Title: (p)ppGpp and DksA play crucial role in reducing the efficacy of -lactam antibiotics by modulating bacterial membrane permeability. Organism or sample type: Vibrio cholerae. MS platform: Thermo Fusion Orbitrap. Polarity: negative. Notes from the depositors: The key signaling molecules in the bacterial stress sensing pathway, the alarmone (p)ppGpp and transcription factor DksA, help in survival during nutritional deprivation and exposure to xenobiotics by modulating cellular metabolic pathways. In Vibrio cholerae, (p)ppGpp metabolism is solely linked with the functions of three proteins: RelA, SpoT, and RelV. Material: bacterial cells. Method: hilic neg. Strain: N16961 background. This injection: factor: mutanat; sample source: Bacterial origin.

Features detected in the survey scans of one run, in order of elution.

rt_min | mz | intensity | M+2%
4.34 | 341.7448 | 5.0e3 | -
4.34 | 158.9390 | 4.9e3 | -
4.37 | 376.7731 | 2.8e4 | -
4.37 | 450.7057 | 2.4e4 | -
4.37 | 528.6328 | 2.0e4 | -
4.37 | 454.7003 | 1.9e4 | -
4.37 | 380.7678 | 1.9e4 | -
4.37 | 434.7317 | 1.6e4 | -
4.37 | 584.5944 | 1.1e4 | -
4.37 | 586.5915 | 1.1e4 | -
4.37 | 660.5246 | 9.6e3 | -
4.37 | 734.4572 | 8.4e3 | -
4.37 | 343.7421 | 5.7e3 | -
4.37 | 348.9255 | 5.4e3 | -
4.37 | 488.6799 | 5.4e3 | -
4.39 | 452.7030 | 3.3e4 | -
4.39 | 144.0453 | 1.1e4 | -
4.39 | 676.4983 | 1.1e4 | -
4.39 | 524.6383 | 1.1e4 | -
4.39 | 420.7552 | 7.3e3 | -
4.39 | 514.6562 | 7.0e3 | -
4.39 | 494.6878 | 6.9e3 | -
4.39 | 662.5218 | 6.7e3 | -
4.39 | 221.0456 | 6.0e3 | -
4.39 | 560.4868 | 4.7e3 | -
4.42 | 94.9249 | 3.7e4 | -
4.42 | 151.0611 | 2.2e4 | -
4.42 | 630.4248 | 9.4e3 | -
4.42 | 658.5270 | 9.3e3 | -
4.42 | 674.5010 | 8.4e3 | -
4.42 | 300.7491 | 8.4e3 | -
4.42 | 290.8406 | 7.2e3 | -
4.42 | 616.4481 | 7.1e3 | -
4.42 | 164.8392 | 7.0e3 | -
4.42 | 382.8864 | 6.4e3 | -
4.42 | 388.6584 | 5.2e3 | -
4.42 | 118.9693 | 5.0e3 | -
4.42 | 736.4545 | 4.9e3 | -
4.42 | 972.1345 | 4.9e3 | -
4.45 | 118.9305 | 4.0e4 | -
4.45 | 132.0301 | 1.8e4 | -
4.45 | 408.6269 | 1.8e4 | -
4.45 | 482.5595 | 1.7e4 | -
4.45 | 480.5622 | 1.7e4 | -
4.45 | 410.6243 | 1.3e4 | -
4.45 | 187.0378 | 9.7e3 | -
4.45 | 704.3574 | 9.3e3 | -
4.45 | 262.0489 | 9.0e3 | -
4.45 | 542.5154 | 9.0e3 | -
4.45 | 558.4894 | 9.0e3 | -
4.45 | 986.1118 | 8.9e3 | -
4.45 | 93.0344 | 6.7e3 | -
4.45 | 588.5891 | 6.6e3 | -
4.45 | 500.6591 | 6.1e3 | -
4.45 | 604.5630 | 5.9e3 | -
4.45 | 209.8535 | 5.6e3 | -
4.48 | 139.0229 | 3.1e4 | -
4.48 | 257.8193 | 3.0e4 | -
4.48 | 173.0819 | 2.3e4 | -
4.48 | 229.0830 | 1.7e4 | -
4.48 | 185.9939 | 1.6e4 | -
4.48 | 120.9276 | 1.5e4 | -
4.48 | 556.4919 | 1.1e4 | -
4.48 | 259.8163 | 1.0e4 | -
4.48 | 268.0440 | 8.4e3 | -
4.48 | 708.3519 | 8.0e3 | -
4.48 | 538.5211 | 7.5e3 | -
4.48 | 285.7835 | 6.5e3 | -
4.48 | 165.0225 | 6.2e3 | -
4.48 | 298.7519 | 5.4e3 | -
4.48 | 988.1081 | 5.4e3 | -
4.48 | 612.4538 | 5.3e3 | -
4.48 | 178.9518 | 5.2e3 | -
4.48 | 672.4095 | 5.2e3 | -
4.48 | 544.5129 | 4.9e3 | -
4.48 | 154.8686 | 4.7e3 | -
4.51 | 201.9679 | 3.5e4 | -
4.51 | 135.9208 | 2.9e4 | -
4.51 | 119.9468 | 2.0e4 | -
4.51 | 284.0180 | 1.4e4 | -
4.51 | 308.0990 | 1.4e4 | -
4.51 | 203.9650 | 1.2e4 | -
4.51 | 349.1255 | 1.1e4 | -
4.51 | 404.6324 | 1.0e4 | -
4.51 | 227.9607 | 8.7e3 | -
4.51 | 121.9438 | 7.9e3 | -
4.51 | 338.6890 | 6.7e3 | -
4.51 | 164.0119 | 6.6e3 | -
4.51 | 394.6501 | 6.3e3 | -
4.51 | 213.0130 | 6.0e3 | -
4.51 | 478.5652 | 5.8e3 | -
4.51 | 85.0041 | 5.5e3 | -
4.51 | 570.6175 | 5.5e3 | -
4.51 | 240.0015 | 5.3e3 | -
4.51 | 125.0354 | 4.7e3 | -
4.54 | 358.1986 | 2.5e4 | -
4.54 | 238.0044 | 1.1e4 | -
4.54 | 248.9734 | 8.7e3 | -
4.54 | 486.5541 | 6.6e3 | -
4.54 | 300.8693 | 6.6e3 | -
4.54 | 99.0449 | 5.8e3 | -
4.54 | 164.8390 | 5.3e3 | -
4.54 | 298.1565 | 4.8e3 | -
4.54 | 412.6216 | 4.7e3 | -
4.57 | 345.0803 | 1.2e4 | -
4.57 | 540.5180 | 9.8e3 | -
4.57 | 706.3548 | 8.2e3 | -
4.57 | 614.4508 | 7.9e3 | -
4.57 | 300.0858 | 6.7e3 | -
4.57 | 106.0225 | 5.6e3 | -
4.57 | 674.4070 | 5.5e3 | -
4.57 | 242.2208 | 5.2e3 | -
4.60 | 147.0450 | 1.6e4 | -
4.60 | 287.1251 | 1.1e4 | -
4.60 | 627.2816 | 9.8e3 | -
4.60 | 468.5828 | 9.2e3 | -
4.60 | 412.0912 | 8.7e3 | -
4.60 | 692.3780 | 8.7e3 | -
4.60 | 117.9285 | 8.3e3 | -
4.60 | 326.1100 | 8.1e3 | -
4.60 | 390.2945 | 6.3e3 | -
4.60 | 266.7961 | 5.8e3 | -
4.60 | 364.8954 | 5.7e3 | -
4.60 | 95.0249 | 5.6e3 | -
4.63 | 283.0783 | 5.2e4 | -
4.63 | 320.0583 | 5.0e4 | -
4.63 | 135.0297 | 3.5e4 | -
4.63 | 255.8222 | 3.2e4 | -
4.63 | 242.0519 | 1.7e4 | -
4.63 | 214.0488 | 1.4e4 | -
4.63 | 603.1498 | 1.4e4 | -
4.63 | 478.1763 | 1.4e4 | -
4.63 | 503.8823 | 1.2e4 | -
4.63 | 248.0332 | 1.1e4 | -
4.63 | 541.8565 | 9.6e3 | -
4.63 | 513.1496 | 9.5e3 | -
4.63 | 632.4220 | 7.3e3 | -
4.63 | 554.4949 | 7.2e3 | -
4.63 | 346.9284 | 7.1e3 | -
4.63 | 130.9573 | 6.4e3 | -
4.63 | 543.8537 | 6.2e3 | -
4.63 | 302.7463 | 5.4e3 | -
4.66 | 465.9264 | 2.0e4 | -
4.66 | 467.9236 | 2.0e4 | -
4.66 | 228.0645 | 2.0e4 | -
4.66 | 220.0827 | 1.6e4 | -
4.66 | 143.0348 | 1.5e4 | -
4.66 | 159.0662 | 1.3e4 | -
4.66 | 614.2734 | 1.3e4 | -
4.66 | 613.2657 | 1.0e4 | -
4.66 | 469.9209 | 8.6e3 | -
4.66 | 649.7139 | 7.2e3 | -
4.66 | 691.7189 | 6.7e3 | -
4.66 | 206.0170 | 5.9e3 | -
4.66 | 212.0905 | 5.8e3 | -
4.69 | 204.0199 | 1.6e4 | -
4.69 | 266.0884 | 9.5e3 | -
4.69 | 200.1737 | 7.0e3 | -
4.69 | 225.0618 | 5.4e3 | -
4.72 | 237.0916 | 2.9e4 | -
4.72 | 456.6979 | 6.5e3 | -
4.75 | 338.1095 | 3.8e4 | -
4.75 | 400.1112 | 3.8e4 | -
4.75 | 173.0753 | 2.2e4 | -
4.75 | 117.0345 | 1.9e4 | -
4.75 | 152.9862 | 9.4e3 | -
4.75 | 480.8049 | 7.9e3 | -
4.75 | 214.9310 | 6.1e3 | -
4.75 | 585.9326 | 6.0e3 | -
4.75 | 424.8620 | 5.3e3 | -
4.78 | 460.8205 | 2.9e4 | -
4.78 | 384.8904 | 2.7e4 | -
4.78 | 348.9138 | 2.4e4 | -
4.78 | 348.9319 | 2.0e4 | -
4.78 | 117.0039 | 1.9e4 | -
4.78 | 474.0437 | 1.9e4 | 43
4.78 | 534.7530 | 1.5e4 | -
4.78 | 442.8491 | 1.3e4 | -
4.78 | 280.1040 | 1.3e4 | -
4.78 | 368.9166 | 1.2e4 | -
4.78 | 215.1037 | 1.2e4 | -
4.78 | 294.9840 | 1.1e4 | -
4.78 | 438.0671 | 1.1e4 | -
4.78 | 540.8734 | 1.1e4 | -
4.78 | 549.9736 | 1.1e4 | -
4.78 | 498.7764 | 1.1e4 | -
4.78 | 386.8880 | 1.1e4 | -
4.78 | 160.0614 | 1.1e4 | -
4.78 | 518.7791 | 1.0e4 | -
4.78 | 338.9529 | 8.6e3 | -
4.78 | 412.7498 | 8.3e3 | -
4.78 | 482.8022 | 8.3e3 | -
4.78 | 462.8181 | 8.1e3 | -
4.78 | 502.9173 | 7.7e3 | -
4.78 | 516.7819 | 7.7e3 | -
4.78 | 606.6883 | 6.9e3 | -
4.78 | 422.8466 | 6.8e3 | -
4.78 | 682.6189 | 6.6e3 | -
4.78 | 185.0068 | 6.6e3 | -
4.78 | 542.8707 | 6.4e3 | -
4.78 | 424.8441 | 6.3e3 | -
4.78 | 191.9552 | 6.0e3 | -
4.78 | 240.9348 | 5.6e3 | -
4.78 | 520.7765 | 5.2e3 | -
4.78 | 511.9998 | 5.1e3 | -
4.81 | 277.8610 | 5.1e4 | -
4.81 | 346.9345 | 4.8e4 | -
4.81 | 310.9579 | 3.7e4 | -
4.81 | 458.8231 | 2.5e4 | -
4.81 | 252.9524 | 1.8e4 | -
4.81 | 420.8672 | 1.7e4 | -
4.81 | 281.8551 | 1.6e4 | -
4.81 | 241.8842 | 1.6e4 | -
4.81 | 214.9964 | 1.4e4 | -
4.81 | 444.8464 | 1.3e4 | -
4.81 | 547.9764 | 1.3e4 | -
4.81 | 496.7790 | 1.2e4 | -
4.81 | 300.9969 | 1.2e4 | -
4.81 | 532.7559 | 1.2e4 | -
4.81 | 116.6829 | 1.2e4 | -
4.81 | 332.9399 | 1.1e4 | -
4.81 | 243.8813 | 1.1e4 | -
4.81 | 330.9607 | 1.0e4 | -
4.81 | 428.9844 | 9.5e3 | -
4.81 | 119.0258 | 8.9e3 | -
4.81 | 199.0224 | 7.7e3 | -
4.81 | 466.9405 | 6.5e3 | -
4.81 | 507.8770 | 5.3e3 | -
4.81 | 139.0011 | 5.3e3 | -
4.81 | 572.7089 | 5.1e3 | -
4.81 | 362.8980 | 4.9e3 | -
4.84 | 297.0829 | 3.2e4 | -
4.84 | 117.0349 | 2.0e4 | -
4.84 | 422.8644 | 1.3e4 | -
4.84 | 536.7503 | 7.7e3 | -
4.84 | 420.7550 | 5.8e3 | -
4.84 | 592.7114 | 5.4e3 | -
4.84 | 661.8623 | 4.9e3 | -
4.87 | 117.0074 | 1.2e4 | -
4.87 | 236.9784 | 5.8e3 | -
4.87 | 250.9078 | 5.5e3 | -
4.90 | 689.7215 | 5.7e3 | -
4.90 | 494.6877 | 5.4e3 | -
4.90 | 587.9296 | 5.0e3 | -
4.93 | 366.0459 | 1.9e4 | -
4.93 | 539.8591 | 8.1e3 | -
4.96 | 601.1532 | 4.7e4 | -
4.96 | 356.0172 | 3.4e4 | -
4.96 | 391.9939 | 2.8e4 | -
4.96 | 380.0617 | 2.3e4 | -
4.96 | 393.9909 | 1.9e4 | -
4.96 | 358.0144 | 1.5e4 | -
4.96 | 505.8795 | 1.3e4 | -
4.96 | 429.9498 | 1.0e4 | -
4.96 | 431.9470 | 9.0e3 | -
4.96 | 719.4877 | 6.8e3 | -
4.96 | 240.9289 | 5.0e3 | -
4.99 | 187.0724 | 5.4e4 | -
4.99 | 283.0819 | 8.6e3 | -
4.99 | 182.9701 | 7.8e3 | -
4.99 | 218.9469 | 7.7e3 | -
4.99 | 340.0432 | 6.5e3 | -
5.02 | 256.9029 | 1.9e4 | -
5.02 | 319.0645 | 1.8e4 | -
5.02 | 258.9002 | 7.7e3 | -
5.05 | 149.0454 | 2.9e4 | -
5.05 | 146.0174 | 1.9e4 | -
5.05 | 216.0878 | 1.2e4 | -
5.05 | 404.7681 | 5.9e3 | -
5.11 | 113.0243 | 2.0e4 | -
5.11 | 332.8329 | 9.3e3 | -
5.11 | 113.0606 | 7.6e3 | -
5.11 | 252.9888 | 5.8e3 | -
5.14 | 127.0399 | 1.9e4 | -
5.14 | 466.8410 | 1.3e4 | -
5.14 | 227.9368 | 1.2e4 | -
5.14 | 130.9573 | 8.0e3 | -
5.14 | 480.6980 | 7.6e3 | -
5.14 | 178.9429 | 7.2e3 | -
5.14 | 169.0869 | 5.3e3 | -
5.14 | 165.0225 | 4.9e3 | -
5.17 | 468.8383 | 1.3e4 | -
5.17 | 394.9057 | 1.2e4 | -
5.17 | 330.8355 | 1.0e4 | -
5.17 | 542.7710 | 9.8e3 | -
5.17 | 140.9860 | 9.6e3 | -
5.17 | 343.0205 | 7.8e3 | -
5.17 | 263.8896 | 6.9e3 | -
5.17 | 616.7037 | 5.7e3 | -
5.17 | 470.8357 | 5.5e3 | -
5.17 | 118.0408 | 5.5e3 | -
5.20 | 318.9759 | 4.6e4 | -
5.20 | 185.0567 | 4.3e4 | -
5.20 | 320.9732 | 1.8e4 | -
5.20 | 392.9085 | 1.8e4 | -
5.20 | 251.0441 | 1.5e4 | -
5.20 | 303.0020 | 1.3e4 | -
5.20 | 171.0298 | 1.3e4 | -
5.20 | 544.7683 | 8.6e3 | -
5.20 | 152.9862 | 7.5e3 | -
5.20 | 230.1035 | 7.3e3 | -
5.20 | 540.7737 | 7.1e3 | -
5.20 | 764.3137 | 5.3e3 | -
5.23 | 173.0091 | 3.6e4 | -
5.23 | 173.0567 | 3.0e4 | -
5.23 | 540.5180 | 2.1e4 | -
5.23 | 468.5826 | 1.7e4 | -
5.23 | 630.4250 | 1.2e4 | -
5.23 | 174.8395 | 1.0e4 | -
5.23 | 598.4774 | 9.3e3 | -
5.23 | 450.6114 | 8.9e3 | -
5.23 | 261.8925 | 8.8e3 | -
5.23 | 298.7520 | 8.0e3 | -
5.23 | 136.8629 | 7.8e3 | -
5.23 | 470.5801 | 7.2e3 | -
5.23 | 697.4827 | 7.0e3 | -
5.23 | 376.6789 | 6.3e3 | -
5.23 | 992.1039 | 5.5e3 | -
5.23 | 171.0774 | 5.5e3 | -
5.25 | 330.6998 | 5.8e4 | -
5.25 | 408.6269 | 4.5e4 | -
5.25 | 336.6916 | 3.8e4 | -
5.25 | 480.5622 | 3.4e4 | -
5.25 | 484.5567 | 3.0e4 | -
5.25 | 390.6554 | 2.4e4 | -
5.25 | 392.6527 | 2.1e4 | -
5.25 | 320.7175 | 2.0e4 | -
5.25 | 538.5206 | 1.5e4 | -
5.25 | 388.6580 | 1.2e4 | -
5.25 | 147.0298 | 1.1e4 | -
5.25 | 155.0461 | 1.1e4 | -
5.25 | 612.4538 | 1.0e4 | -
5.25 | 213.0172 | 9.8e3 | -
5.25 | 988.1090 | 9.3e3 | -
5.25 | 136.8929 | 8.0e3 | -
5.25 | 489.6615 | 7.9e3 | -
5.25 | 219.8454 | 6.9e3 | -
5.25 | 676.4041 | 6.7e3 | -
5.25 | 694.3753 | 6.2e3 | -
5.25 | 157.8625 | 6.2e3 | -
5.25 | 221.8425 | 5.8e3 | -
5.25 | 213.8798 | 5.6e3 | -
5.28 | 260.7615 | 5.9e4 | -
5.28 | 316.7230 | 5.6e4 | -
5.28 | 208.9346 | 5.3e4 | -
5.28 | 159.8450 | 5.1e4 | -
5.28 | 230.0671 | 5.0e4 | -
5.28 | 311.0999 | 5.0e4 | -
5.28 | 168.8319 | 5.0e4 | -
5.28 | 166.9836 | 4.5e4 | -
5.28 | 146.8666 | 4.5e4 | -
5.28 | 144.8696 | 4.2e4 | -
5.28 | 406.6296 | 4.0e4 | -
5.28 | 482.5595 | 3.9e4 | -
5.28 | 314.7260 | 3.6e4 | -
5.28 | 227.1402 | 3.6e4 | -
5.28 | 267.0737 | 3.5e4 | -
5.28 | 161.0454 | 3.4e4 | -
5.28 | 347.0766 | 3.2e4 | -
5.28 | 242.7903 | 3.1e4 | -
5.28 | 202.9604 | 3.0e4 | -
5.28 | 209.0667 | 2.9e4 | -
5.28 | 134.8660 | 2.7e4 | -
5.28 | 167.8366 | 2.7e4 | -
5.28 | 112.8969 | 2.7e4 | -
5.28 | 169.8335 | 2.7e4 | -
5.28 | 279.0391 | 2.6e4 | -
5.28 | 96.9219 | 2.6e4 | -
5.28 | 185.0455 | 2.5e4 | -
5.28 | 240.7933 | 2.5e4 | -
5.28 | 210.9316 | 2.4e4 | -
5.28 | 466.5853 | 2.4e4 | -
5.28 | 410.6241 | 2.3e4 | -
5.28 | 556.4920 | 2.2e4 | -
5.28 | 163.8393 | 2.2e4 | -
5.28 | 70.9459 | 2.1e4 | -
5.28 | 186.8285 | 2.1e4 | -
5.28 | 218.1034 | 2.1e4 | -
5.28 | 404.6325 | 2.0e4 | -
5.28 | 155.9110 | 2.0e4 | -
5.28 | 192.9586 | 1.9e4 | -
5.28 | 176.8433 | 1.9e4 | -
5.28 | 159.0298 | 1.9e4 | -
5.28 | 194.9059 | 1.9e4 | -
5.28 | 72.9429 | 1.9e4 | -
5.28 | 178.8430 | 1.9e4 | -
5.28 | 558.4894 | 1.8e4 | -
5.28 | 135.0311 | 1.8e4 | -
5.28 | 377.0858 | 1.8e4 | -
5.28 | 294.7321 | 1.8e4 | -
5.28 | 141.0556 | 1.8e4 | -
5.28 | 542.5152 | 1.7e4 | -
5.28 | 262.7589 | 1.7e4 | -
5.28 | 554.4947 | 1.7e4 | -
5.28 | 302.0663 | 1.7e4 | -
5.28 | 690.3806 | 1.7e4 | -
5.28 | 486.5542 | 1.7e4 | -
5.28 | 329.1527 | 1.6e4 | -
5.28 | 221.9707 | 1.6e4 | -
5.28 | 166.8331 | 1.6e4 | -
